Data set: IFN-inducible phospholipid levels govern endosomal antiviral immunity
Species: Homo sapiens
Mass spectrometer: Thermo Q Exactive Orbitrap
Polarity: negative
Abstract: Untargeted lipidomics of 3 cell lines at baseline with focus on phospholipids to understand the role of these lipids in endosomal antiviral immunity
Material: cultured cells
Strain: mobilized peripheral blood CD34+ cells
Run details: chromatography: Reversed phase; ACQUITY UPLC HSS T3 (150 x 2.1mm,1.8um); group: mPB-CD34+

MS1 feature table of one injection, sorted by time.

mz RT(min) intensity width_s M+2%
379.1939 4.98 4.5e3 17 -
249.0786 4.98 4.5e3 3 -
197.0821 4.98 4.3e3 17 -
358.2072 5.00 7.0e3 3 -
212.9110 5.00 4.5e3 7 -
355.1132 5.00 7.3e3 14 -
366.9950 5.00 5.2e3 19 -
397.0798 5.00 4.2e3 12 -
171.0273 5.01 5.7e3 12 -
276.9421 5.01 4.7e3 22 -
310.2403 5.02 8.7e3 30 -
183.0117 5.02 7.8e3 22 -
206.9806 5.02 4.6e3 28 -
381.0110 5.02 4.1e3 12 -
150.0667 5.03 2.1e4 4 -
365.1419 5.03 1.0e4 21 -
239.0604 5.03 1.0e4 6 -
299.0822 5.03 7.9e3 4 -
271.9417 5.03 6.1e3 25 -
285.0663 5.03 5.1e3 2 -
380.1610 5.03 4.3e3 21 -
248.1413 5.03 3.9e3 21 -
206.8512 5.03 3.8e3 5 -
385.9659 5.04 5.4e3 26 -
555.3044 5.04 4.5e3 4 -
342.1306 5.04 4.0e3 14 -
382.1322 5.04 2.4e4 26 -
194.0824 5.04 1.6e4 4 -
321.1755 5.05 1.3e4 9 -
509.2986 5.05 6.6e3 4 -
569.3203 5.05 6.5e3 4 -
179.7155 5.05 5.4e3 26 -
221.0824 5.05 4.3e3 54 -
417.1140 5.05 3.8e3 9 -
445.2017 5.06 3.4e4 3 -
431.1853 5.06 2.3e4 3 -
421.1573 5.06 9.5e3 4 -
297.1402 5.06 5.4e3 26 -
221.1301 5.06 3.8e3 15 -
448.1762 5.08 1.4e4 4 -
277.1856 5.08 1.2e4 28 -
197.0206 5.08 3.8e3 7 -
467.9692 5.09 3.9e3 10 -
352.9470 5.09 3.8e3 11 -
268.2374 5.11 4.2e3 24 -
355.2506 5.11 4.2e3 32 -
226.1899 5.11 3.8e3 8 -
150.0668 5.12 2.2e4 8 -
359.2933 5.12 1.1e4 9 -
452.9556 5.12 4.3e3 15 -
371.9501 5.13 4.4e3 36 -
203.0939 5.13 4.2e3 24 -
196.9019 5.13 4.1e3 4 -
451.3086 5.13 4.0e3 8 -
328.9857 5.13 4.0e3 15 -
339.3283 5.14 4.1e3 7 -
569.3202 5.15 7.1e3 3 -
345.2774 5.15 4.6e3 7 -
165.1030 5.15 3.9e3 13 -
1380.9961 5.18 5.5e3 5 -
181.0869 5.18 4.8e3 37 -
182.0822 5.18 3.9e3 21 -
325.1516 5.19 4.2e3 21 -
255.0889 5.20 6.0e3 13 -
461.1546 5.20 4.8e3 16 -
240.2058 5.20 4.3e3 13 -
249.1504 5.20 3.9e3 8 -
265.1821 5.21 4.6e3 17 -
387.1863 5.21 4.4e3 4 -
317.9780 5.23 4.4e3 32 -
246.9821 5.24 7.2e3 87 -
222.1254 5.24 4.5e3 27 -
212.1044 5.24 4.4e3 40 -
569.3205 5.26 1.6e4 4 -
555.3044 5.26 7.2e3 4 -
280.1681 5.26 5.2e3 11 -
209.0046 5.26 4.2e3 38 -
339.3281 5.26 4.0e3 7 -
293.2137 5.27 4.6e3 34 -
233.8680 5.27 3.8e3 29 -
185.9112 5.27 3.8e3 28 -
275.1699 5.28 1.1e4 6 -
150.0668 5.29 1.8e4 7 -
387.0278 5.30 4.2e3 31 -
469.2679 5.30 3.8e3 7 -
667.2835 5.32 8.1e3 4 -
431.2125 5.32 7.8e3 4 -
437.2692 5.32 4.5e3 16 -
242.1847 5.32 3.9e3 6 -
170.1184 5.33 4.7e3 37 -
299.2242 5.33 3.9e3 6 -
373.0121 5.35 3.9e3 14 -
298.2400 5.36 1.3e4 3 -
268.9433 5.36 4.3e3 14 -
502.1399 5.36 4.0e3 8 -
394.1533 5.37 1.7e4 3 -
391.1787 5.37 7.7e3 5 -
377.1627 5.37 4.2e3 3 -
164.3173 5.37 4.2e3 2 -
150.0668 5.38 2.2e4 10 -
223.0205 5.38 7.4e3 27 -
211.9196 5.38 5.8e3 16 -
564.1327 5.38 4.6e3 5 -
191.0939 5.38 4.3e3 11 -
475.2390 5.39 9.1e3 4 -
255.2476 5.39 5.8e3 7 -
188.0830 5.39 4.1e3 28 -
265.1821 5.39 3.9e3 3 -
275.1700 5.40 1.1e4 4 -
501.1367 5.40 8.7e3 10 -
257.2132 5.40 7.4e3 39 -
196.9020 5.40 4.4e3 16 -
203.0938 5.40 3.9e3 7 -
168.0664 5.40 3.9e3 57 -
519.2655 5.42 5.0e3 4 -
467.9692 5.42 4.5e3 4 -
381.0108 5.42 4.2e3 4 -
324.1734 5.43 8.8e3 23 -
237.1867 5.43 5.2e3 35 -
206.0937 5.43 4.1e3 15 -
311.0156 5.43 3.9e3 10 -
302.9645 5.44 7.4e3 51 -
327.2557 5.44 5.0e3 7 -
272.8618 5.44 3.8e3 17 -
192.1030 5.45 5.1e3 36 -
223.1709 5.45 4.2e3 3 -
395.1315 5.45 4.1e3 13 -
393.2865 5.45 3.9e3 8 -
393.2096 5.46 1.6e4 17 -
395.1529 5.46 5.5e3 19 -
178.9657 5.46 4.0e3 37 -
197.1548 5.48 1.2e4 422 -
168.8360 5.48 4.2e3 19 -
203.9300 5.48 4.0e3 9 -
193.0984 5.48 3.9e3 34 -
184.0979 5.49 4.9e3 46 -
165.1030 5.49 4.3e3 33 -
210.8490 5.49 4.2e3 18 -
258.9018 5.50 4.9e3 33 -
416.0238 5.50 4.8e3 59 -
183.0114 5.51 2.3e4 17 -
311.1851 5.51 2.1e4 18 -
475.1770 5.51 1.1e4 16 -
455.1442 5.51 5.3e3 20 -
366.9949 5.51 4.4e3 16 -
249.0785 5.51 4.4e3 5 -
385.1728 5.51 4.3e3 19 -
202.0988 5.51 4.2e3 37 -
207.1029 5.51 3.9e3 5 -
317.9779 5.51 3.9e3 6 -
505.3774 5.51 3.9e3 6 -
311.1887 5.52 3.0e4 18 -
369.1286 5.52 1.7e4 19 -
569.1363 5.52 5.7e3 14 -
205.1600 5.52 5.5e3 74 -
499.1377 5.52 5.0e3 15 -
1465.9705 5.52 4.4e3 10 -
398.1431 5.52 4.2e3 12 -
186.1216 5.52 4.1e3 56 -
311.1401 5.53 6.7e3 16 -
228.1692 5.53 5.6e3 22 -
160.9116 5.53 5.4e3 17 -
352.9796 5.53 4.0e3 8 -
409.1474 5.54 7.8e3 19 -
182.8615 5.54 4.9e3 24 -
150.0667 5.55 2.1e4 4 -
411.0955 5.55 1.3e4 18 -
451.0885 5.55 9.0e3 17 -
321.2116 5.55 7.8e3 4 -
474.1151 5.55 6.0e3 14 -
190.8593 5.55 5.9e3 13 -
487.1326 5.55 5.7e3 19 -
311.7406 5.55 5.6e3 10 -
239.8721 5.55 4.3e3 17 -
170.1184 5.55 4.1e3 23 -
451.1324 5.55 4.0e3 15 -
472.1343 5.55 3.9e3 5 -
288.9488 5.55 3.8e3 40 -
162.0344 5.56 2.4e4 18 -
469.1596 5.56 9.3e3 10 -
291.2011 5.56 7.9e3 18 -
431.1294 5.56 7.2e3 19 -
342.1304 5.56 6.0e3 19 -
431.1943 5.56 5.7e3 8 -
296.2609 5.56 4.8e3 22 -
295.1385 5.56 4.8e3 6 -
242.1848 5.56 4.4e3 46 -
433.1658 5.56 4.3e3 18 -
236.8711 5.56 4.1e3 15 -
436.1405 5.56 4.1e3 11 -
623.3470 5.57 5.7e3 14 -
371.0672 5.57 4.4e3 3 -
454.1069 5.57 3.9e3 15 -
645.3295 5.58 1.1e4 12 -
253.1455 5.58 6.0e3 24 -
488.1308 5.58 5.9e3 17 -
478.1512 5.58 5.7e3 17 -
194.0823 5.58 2.9e4 6 -
441.1517 5.58 1.8e4 3 -
461.1607 5.58 9.0e3 15 -
